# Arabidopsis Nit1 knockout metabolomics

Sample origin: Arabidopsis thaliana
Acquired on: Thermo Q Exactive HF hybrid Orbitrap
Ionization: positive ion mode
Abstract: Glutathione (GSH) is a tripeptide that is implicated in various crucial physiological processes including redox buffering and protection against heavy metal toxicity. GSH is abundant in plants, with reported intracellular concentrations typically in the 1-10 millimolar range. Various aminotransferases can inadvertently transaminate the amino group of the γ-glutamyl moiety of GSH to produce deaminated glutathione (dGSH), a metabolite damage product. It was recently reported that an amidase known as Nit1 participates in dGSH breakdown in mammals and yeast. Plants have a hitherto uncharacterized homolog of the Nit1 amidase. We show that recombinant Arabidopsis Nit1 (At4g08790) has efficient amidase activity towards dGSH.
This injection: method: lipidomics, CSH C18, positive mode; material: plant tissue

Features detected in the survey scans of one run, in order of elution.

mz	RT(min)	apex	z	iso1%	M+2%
141.001	0.84	2.6e6	-	-	-
518.325	0.85	1.0e6	1	29	-
599.410	0.88	2.1e6	1	42	11
221.117	0.88	1.1e6	1	15	-
322.238	0.88	8.1e5	1	23	-
279.102	0.88	6.1e5	1	21	-
163.133	0.89	1.3e6	-	-	-
277.180	0.89	8.4e5	1	18	-
294.207	0.89	7.8e5	1	13	-
391.264	0.89	5.9e5	1	33	-
373.253	0.89	5.8e5	1	35	-
244.228	0.90	3.6e5	-	-	-
220.935	0.93	5.9e5	-	-	-
316.285	0.94	7.6e5	1	18	-
327.232	0.95	1.4e6	1	24	-
309.222	0.95	5.3e5	1	31	-
163.133	0.96	1.4e6	-	-	-
316.228	0.97	5.3e5	1	25	-
149.024	0.98	2.7e6	-	-	-
304.300	0.98	4.8e5	1	34	-
437.374	0.98	4.0e5	1	34	-
371.163	0.98	3.7e5	1	19	-
294.207	0.98	1.4e6	1	19	-
322.238	0.98	4.9e5	1	19	-
200.201	0.99	3.7e5	-	-	-
268.264	1.00	2.9e6	1	20	-
308.256	1.01	3.8e6	1	21	3
294.264	1.01	4.5e5	-	-	-
480.354	1.02	5.5e5	-	-	-
422.375	1.03	1.0e6	1	26	-
367.246	1.04	6.2e5	1	23	-
692.451	1.04	4.2e5	1	36	-
267.173	1.05	1.0e6	1	16	-
362.291	1.05	3.7e5	-	-	-
520.340	1.06	2.5e6	1	28	6
537.304	1.06	4.1e5	1	39	-
383.258	1.07	1.2e6	1	33	-
615.405	1.07	4.7e5	-	-	-
327.232	1.07	3.8e5	-	-	-
163.133	1.08	1.3e6	-	-	-
478.293	1.08	4.8e5	1	23	-
271.227	1.08	4.1e5	1	25	-
242.285	1.09	3.8e5	-	-	-
286.238	1.10	4.5e5	-	-	-
358.202	1.11	3.7e6	1	21	4
335.126	1.11	1.4e6	1	20	-
340.283	1.11	5.7e5	1	19	-
318.301	1.12	3.3e6	1	18	1
599.410	1.13	3.5e6	1	44	11
537.304	1.13	4.8e5	1	31	-
532.349	1.13	4.0e5	1	20	-
797.446	1.14	3.6e6	1	49	13
792.490	1.14	2.8e6	1	49	13
520.341	1.14	2.4e6	1	24	5
268.194	1.14	1.6e6	-	-	-
613.411	1.14	1.0e6	1	39	-
820.522	1.14	6.2e5	1	50	17
184.100	1.14	5.8e5	1	11	-
371.250	1.14	3.6e5	1	28	-
307.217	1.14	3.4e5	1	21	-
466.293	1.15	9.3e5	1	23	4
146.064	1.15	3.8e5	-	-	-
258.280	1.17	3.8e5	1	9	-
478.293	1.17	3.7e5	1	30	-
399.251	1.20	9.7e5	1	20	-
397.293	1.21	1.1e6	1	23	-
357.300	1.21	5.7e5	1	30	-
317.115	1.21	5.6e5	1	18	-
385.179	1.21	4.6e5	-	-	-
366.264	1.21	4.4e5	1	22	-
247.227	1.23	9.4e5	1	13	-
264.254	1.23	3.7e5	-	-	-
308.280	1.24	6.4e5	1	25	-
383.259	1.24	5.8e5	1	24	-
291.253	1.24	3.5e5	1	24	-
488.275	1.25	2.3e6	1	24	7
510.257	1.25	9.6e5	1	24	-
815.457	1.25	4.8e5	1	60	27
390.322	1.26	2.1e6	1	26	-
355.285	1.26	2.1e6	1	18	-
373.295	1.26	1.6e6	1	23	-
411.251	1.26	4.5e5	1	22	-
417.334	1.26	3.4e5	1	38	-
632.393	1.27	3.9e5	1	33	-
163.133	1.28	1.3e6	-	-	-
471.380	1.28	3.4e5	1	46	-
1045.328	1.31	3.8e6	2	68	-
1044.827	1.31	1.4e6	-	-	-
372.348	1.31	5.3e5	1	26	-
394.330	1.31	3.5e5	1	22	-
332.332	1.31	3.3e5	1	27	-
1045.078	1.31	3.3e6	2	116	-
502.317	1.31	1.3e6	1	38	7
214.080	1.31	1.1e6	-	-	-
530.348	1.31	1.0e6	1	32	8
485.290	1.31	7.1e5	1	36	-
141.001	1.32	3.0e6	-	-	-
690.435	1.33	3.8e5	1	42	-
260.238	1.33	3.5e5	-	-	-
1048.581	1.34	9.4e5	2	115	-
395.277	1.35	1.8e6	1	23	-
1048.832	1.35	1.1e6	2	80	-
1048.331	1.35	4.2e5	-	-	-
163.133	1.37	1.3e6	-	-	-
496.340	1.38	2.2e6	1	23	4
409.274	1.40	2.2e6	1	30	5
522.356	1.40	3.6e5	1	30	-
672.425	1.41	1.5e6	1	37	11
390.322	1.41	1.4e6	1	20	-
355.285	1.41	5.6e5	1	26	-
454.293	1.41	5.2e5	1	25	-
373.295	1.41	5.2e5	1	24	-
395.277	1.42	3.7e6	1	26	3
784.477	1.42	2.1e6	1	47	11
418.353	1.42	1.4e6	1	27	-
336.290	1.42	3.5e5	-	-	-
291.232	1.43	1.1e6	1	21	-
308.259	1.43	3.7e5	1	22	-
332.332	1.46	1.1e6	1	25	-
259.148	1.46	4.8e5	-	-	-
615.246	1.47	3.3e5	1	47	-
288.922	1.48	3.8e5	-	-	-
367.264	1.49	3.1e6	1	29	4
349.253	1.49	8.0e5	-	-	-
146.064	1.49	3.9e5	-	-	-
300.290	1.50	6.6e5	1	22	-
247.209	1.50	1.1e6	1	14	-
375.322	1.51	6.5e5	1	17	-
825.478	1.52	1.1e6	1	49	13
820.523	1.52	7.3e5	1	44	19
619.436	1.52	7.1e5	1	45	8
403.233	1.52	7.0e5	1	26	-
228.233	1.52	6.9e5	1	12	-
261.243	1.52	6.0e5	1	24	-
278.270	1.52	4.8e5	1	8	-
448.291	1.52	4.1e5	1	27	-
425.215	1.52	4.1e5	1	24	-
522.356	1.52	3.5e5	1	35	-
1041.330	1.53	2.7e6	2	66	-
1041.079	1.53	2.2e6	2	119	-
1040.828	1.53	9.7e5	-	-	-
305.248	1.53	6.6e5	1	23	-
766.533	1.54	5.1e5	1	44	-
678.482	1.55	1.0e6	1	42	10
293.248	1.55	8.5e5	1	26	-
722.506	1.55	8.1e5	1	43	9
801.477	1.55	5.8e5	1	55	-
1042.332	1.55	4.2e5	-	-	-
386.309	1.55	3.4e5	1	25	-
634.453	1.56	1.0e6	1	37	8
532.338	1.56	4.7e5	1	34	-
360.254	1.56	4.2e5	1	22	-
485.290	1.56	3.4e5	-	-	-
590.427	1.57	1.2e6	1	29	7
546.401	1.57	1.2e6	1	34	-
698.438	1.57	1.0e6	1	41	-
304.249	1.57	6.4e5	-	-	-
663.373	1.57	4.2e5	1	37	-
689.388	1.57	4.1e5	1	40	-
172.116	1.57	3.6e5	-	-	-
199.170	1.57	3.5e5	-	-	-
502.374	1.58	1.0e6	1	30	-
375.251	1.59	1.0e6	1	21	-
242.285	1.59	9.8e5	1	19	-
370.296	1.59	8.9e5	1	22	-
458.348	1.59	8.8e5	1	31	-
414.322	1.59	8.7e5	1	21	-
1044.583	1.60	9.4e5	2	143	-
639.403	1.60	4.4e5	-	-	-
617.421	1.60	4.2e5	-	-	-
799.462	1.60	3.9e5	1	43	-
1044.332	1.60	3.8e5	-	-	-
784.477	1.61	1.9e6	1	44	14
1044.833	1.61	1.5e6	1	21	-
284.332	1.61	8.8e5	1	20	-
1045.334	1.61	8.5e5	-	-	-
299.258	1.61	7.3e5	1	21	-
330.243	1.61	5.3e5	1	26	-
344.316	1.61	4.3e5	1	25	-
806.459	1.61	3.3e5	1	52	-
352.246	1.62	3.6e5	1	18	-
702.472	1.63	2.5e6	1	42	11
375.322	1.63	1.5e6	1	19	-
671.273	1.63	1.2e6	1	51	23
634.409	1.63	1.0e6	1	37	9
172.133	1.63	5.6e5	-	-	-
633.197	1.63	5.1e5	1	53	24
581.400	1.63	4.0e5	-	-	-
450.343	1.64	6.0e5	-	-	-
611.215	1.64	3.6e5	1	53	25
163.133	1.65	1.4e6	-	-	-
654.435	1.65	7.2e5	1	41	8
214.109	1.65	3.4e5	-	-	-
422.312	1.65	9.4e5	1	29	-
314.269	1.66	4.7e5	1	24	-
256.300	1.66	4.0e5	-	-	-
375.269	1.67	3.6e6	1	28	3
427.267	1.67	1.4e6	1	26	-
370.296	1.68	1.1e6	1	22	-
402.358	1.68	8.1e5	1	24	-
353.269	1.68	6.3e5	1	23	-
391.225	1.68	4.2e5	1	25	-
618.427	1.68	3.9e5	-	-	-
670.430	1.68	3.5e5	1	47	-
692.451	1.69	6.9e5	1	44	-
660.425	1.70	2.1e6	1	36	8
682.407	1.70	4.7e5	1	45	-
127.586	1.71	6.8e5	-	-	-
590.297	1.71	6.5e5	1	24	32
548.312	1.71	4.8e5	-	-	-
127.589	1.71	4.5e5	-	-	-
619.436	1.71	3.8e5	1	37	-
594.308	1.71	3.7e5	1	28	-
600.326	1.72	4.5e5	1	27	-
529.330	1.72	3.5e5	-	-	-
634.409	1.73	6.1e5	1	33	-
530.349	1.74	9.2e5	1	44	-
485.290	1.74	6.8e5	1	29	-
502.317	1.74	5.2e5	1	35	-
325.235	1.74	4.9e5	1	21	-
786.493	1.79	2.2e6	1	49	14
674.440	1.79	2.0e6	1	39	9
401.284	1.84	4.6e5	1	32	-
744.446	1.84	4.6e5	1	38	-
701.460	1.84	3.3e5	-	-	-
375.269	1.85	5.9e5	1	41	-
468.390	1.87	4.1e5	-	-	-
812.509	1.88	1.0e6	1	44	12
700.456	1.88	8.3e5	-	-	-
336.326	1.88	5.2e5	1	21	-
715.404	1.88	5.1e5	1	40	16
424.364	1.88	4.1e5	1	25	-
523.247	1.88	1.5e6	1	37	12
337.201	1.88	1.2e6	1	21	-
529.328	1.88	1.2e6	-	-	-
572.396	1.88	1.1e6	1	58	19
125.577	1.88	4.3e5	-	-	-
553.328	1.88	4.2e5	1	30	-
275.259	1.88	4.2e5	-	-	-
336.311	1.88	4.1e5	1	23	-
380.337	1.88	3.7e5	-	-	-
132.584	1.88	3.6e5	-	-	-
133.101	1.88	3.6e5	-	-	-
292.285	1.88	3.5e5	-	-	-
558.380	1.88	3.5e5	1	42	-
666.435	1.89	6.4e5	1	41	-
189.112	1.89	3.7e5	-	-	-
435.290	1.90	1.0e6	1	29	-
163.133	1.92	1.5e6	-	-	-
770.462	1.94	2.0e6	1	39	11
792.444	1.94	4.0e5	1	56	-
393.279	1.95	7.5e5	1	33	-
658.409	1.95	3.7e5	-	-	-
214.074	1.95	4.7e5	-	-	-
820.475	1.97	1.8e6	1	42	10
629.262	1.97	4.2e5	1	43	21
485.290	1.98	1.6e6	-	-	-
352.322	2.00	5.8e5	1	26	-
652.456	2.00	3.8e5	1	31	-
786.493	2.01	2.1e6	1	51	13
639.405	2.01	4.9e5	1	47	-
808.476	2.01	4.4e5	1	44	-
163.133	2.02	1.4e6	-	-	-
377.267	2.03	5.7e5	1	24	-
715.404	2.04	3.9e5	1	54	-
756.446	2.05	2.8e6	1	44	11
778.428	2.05	6.1e5	1	28	-
146.064	2.05	3.9e5	-	-	-
443.421	2.05	3.5e5	-	-	-
565.405	2.06	2.7e6	1	39	9
678.472	2.06	1.2e6	1	33	8
681.367	2.06	3.3e5	-	-	-
530.349	2.07	3.1e6	1	32	7
507.272	2.07	2.3e6	1	33	6
599.411	2.07	2.0e6	-	-	-
617.421	2.07	1.6e6	1	52	-
485.291	2.07	1.5e6	1	29	8
502.317	2.07	1.4e6	1	31	5
619.436	2.07	7.8e5	1	35	-
726.470	2.07	5.6e5	1	51	-
639.379	2.07	5.2e5	1	31	-
523.246	2.07	3.6e5	-	-	-
700.456	2.07	3.6e5	1	44	-
255.232	2.11	7.9e5	1	13	-
634.409	2.11	4.6e5	1	47	-
300.290	2.11	4.4e5	1	26	-
646.485	2.12	5.7e5	1	42	13
524.372	2.12	4.8e5	1	36	-
214.074	2.12	3.6e5	-	-	-
360.363	2.14	3.9e5	1	34	-
377.267	2.15	3.0e6	1	22	-
684.423	2.15	1.3e6	1	41	9
372.311	2.15	5.6e5	1	28	-
706.404	2.16	7.1e5	1	38	-
181.123	2.18	1.0e6	1	13	-
259.148	2.18	5.6e5	-	-	-
283.206	2.18	3.8e5	2	34	-
358.368	2.19	6.0e5	1	29	-
485.290	2.21	6.7e5	1	30	-
530.349	2.21	4.6e5	1	31	-
376.264	2.22	4.3e5	-	-	-
720.483	2.22	4.1e5	1	43	-
581.400	2.25	1.2e6	1	44	-
650.440	2.25	9.0e5	1	42	-
526.432	2.26	4.1e5	1	31	-
260.238	2.27	6.1e5	1	24	-
482.406	2.27	6.0e5	1	22	-
681.367	2.27	3.4e5	1	43	30
623.408	2.28	3.7e6	1	44	11
646.484	2.28	8.3e5	1	51	11
438.380	2.28	7.6e5	1	30	-
796.522	2.28	4.0e5	1	54	-
181.123	2.29	3.2e6	1	13	-
801.477	2.29	1.7e6	1	51	16
163.133	2.29	1.4e6	-	-	-
283.206	2.29	4.1e5	2	49	-
256.264	2.30	1.6e6	1	17	-
394.353	2.30	8.7e5	1	23	-
600.418	2.30	4.1e6	-	-	-
427.304	2.30	8.8e5	1	26	-
676.456	2.30	4.4e5	1	51	-
664.399	2.30	4.2e5	1	50	14
788.508	2.30	3.4e5	1	53	-
387.280	2.31	8.8e5	1	31	-
507.272	2.31	8.6e5	1	31	-
530.349	2.31	6.9e5	1	41	-
485.290	2.31	6.1e5	1	31	-
350.327	2.31	5.9e5	1	23	-
678.435	2.31	5.9e5	1	41	-
814.524	2.32	1.6e6	1	43	15
410.263	2.32	8.9e5	1	26	-
702.472	2.33	1.4e6	1	41	13
1064.096	2.33	4.6e5	-	-	-
226.952	2.35	3.4e5	-	-	-
141.001	2.37	3.2e6	1	7	-
312.363	2.37	3.0e6	1	22	3
646.485	2.37	5.8e5	1	55	-
214.106	2.37	4.4e5	-	-	-
639.378	2.38	3.5e5	1	52	-
424.264	2.39	1.9e6	1	29	-
799.462	2.39	1.2e6	1	47	-
563.266	2.39	7.7e5	1	35	7
681.367	2.39	5.5e5	1	47	45
337.272	2.39	4.2e5	-	-	-
354.337	2.39	3.5e5	-	-	-
181.123	2.40	3.9e6	1	13	-
599.411	2.40	2.2e6	-	-	-
617.421	2.40	1.3e6	1	41	13
360.348	2.40	1.2e6	1	25	-
283.206	2.40	9.5e5	2	34	-
315.290	2.40	6.9e5	-	-	-
923.618	2.40	6.0e5	2	144	-
150.353	2.40	5.8e5	-	-	-
265.253	2.40	5.1e5	-	-	-
150.357	2.40	3.5e5	-	-	-
691.396	2.40	3.5e5	1	51	-
491.353	2.40	3.4e5	-	-	-
274.201	2.40	3.4e5	2	53	-
772.477	2.40	2.6e6	1	47	14
794.459	2.40	8.1e5	1	47	17
645.416	2.40	4.7e5	1	50	-
332.316	2.40	3.7e5	-	-	-
801.476	2.42	2.7e6	1	51	15
200.123	2.42	4.2e5	-	-	-
1063.845	2.42	3.6e5	1	56	-
796.522	2.42	6.1e5	1	55	-
433.311	2.44	7.2e5	1	37	-
415.300	2.45	2.4e6	1	37	6
660.425	2.45	7.7e5	1	40	12
589.246	2.45	7.4e5	1	35	13
301.141	2.46	2.3e6	-	-	-
330.301	2.46	5.6e5	-	-	-
353.267	2.46	5.6e5	1	20	-
358.332	2.46	4.6e5	1	26	-
284.332	2.46	1.2e6	1	22	-
313.274	2.46	6.8e5	1	24	-
430.390	2.47	1.0e6	1	34	-
163.133	2.48	1.4e6	-	-	-
220.935	2.48	3.6e5	-	-	-
680.487	2.49	2.3e6	1	39	13
799.462	2.49	1.4e6	1	44	-
794.506	2.49	7.5e5	1	43	-
302.145	2.49	4.2e5	1	8	-
403.300	2.49	3.6e5	1	33	-
282.280	2.50	5.7e5	1	20	-
354.337	2.51	2.9e6	1	26	-
399.395	2.51	1.2e6	1	29	-
376.319	2.51	9.4e5	1	24	-
654.333	2.51	8.7e5	1	41	-
682.365	2.51	5.7e5	1	36	-
637.306	2.51	3.4e5	1	34	-
565.405	2.52	2.4e6	1	43	10
181.122	2.52	1.2e6	1	11	-
780.444	2.52	1.2e6	1	52	11
336.326	2.52	7.1e5	1	18	-
802.426	2.52	6.1e5	1	33	-
848.506	2.53	1.3e6	1	52	10
743.436	2.53	4.7e5	1	41	-
817.473	2.54	6.5e5	1	50	-
646.484	2.54	5.0e5	1	41	-
